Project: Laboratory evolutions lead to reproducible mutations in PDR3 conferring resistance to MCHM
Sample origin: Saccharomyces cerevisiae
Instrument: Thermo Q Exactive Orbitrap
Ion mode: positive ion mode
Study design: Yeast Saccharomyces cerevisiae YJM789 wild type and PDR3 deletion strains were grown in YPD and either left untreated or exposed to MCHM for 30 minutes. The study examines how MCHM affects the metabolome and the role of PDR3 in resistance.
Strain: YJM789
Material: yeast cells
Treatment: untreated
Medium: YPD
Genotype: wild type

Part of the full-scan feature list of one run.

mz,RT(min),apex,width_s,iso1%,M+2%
227.128,3.74,7.7e4,8,-,-
197.993,3.75,5.3e5,59,-,-
251.185,3.75,8.5e4,10,-,-
170.985,3.75,8.2e4,6,-,-
246.398,3.77,2.3e5,7,-,-
265.975,3.77,1.8e5,36,-,-
83.052,3.77,1.6e5,18,-,-
125.083,3.77,1.0e5,25,-,-
117.028,3.77,8.5e4,15,-,-
136.022,3.77,8.3e4,10,-,-
225.988,3.77,8.2e4,14,-,-
102.038,3.78,3.1e5,11,-,-
328.195,3.78,2.6e5,6,-,-
61.048,3.78,1.6e5,19,-,-
193.989,3.78,1.4e5,30,-,-
177.958,3.78,1.2e5,7,-,-
143.040,3.79,2.1e6,5,-,-
233.175,3.79,1.7e6,110,-,-
261.170,3.79,1.6e6,73,-,-
61.008,3.79,8.0e5,6,-,-
273.949,3.79,5.0e5,29,-,-
181.978,3.79,4.3e5,13,-,-
210.933,3.79,4.1e5,35,-,-
130.967,3.79,3.6e5,34,-,-
139.982,3.79,3.1e5,41,-,-
140.951,3.79,3.0e5,20,-,-
306.192,3.79,2.9e5,38,-,-
278.196,3.79,2.8e5,31,-,-
126.972,3.79,2.7e5,12,-,-
283.152,3.79,2.4e5,47,-,-
102.014,3.79,1.9e5,39,-,-
246.649,3.79,1.8e5,6,-,-
166.955,3.79,1.7e5,7,-,-
238.928,3.79,1.6e5,31,-,-
162.002,3.79,1.2e5,30,-,-
99.081,3.79,9.9e4,25,-,-
111.969,3.79,8.7e4,10,-,-
116.525,3.81,1.3e6,10,-,-
162.998,3.81,1.0e6,38,-,-
165.983,3.81,6.1e5,11,-,-
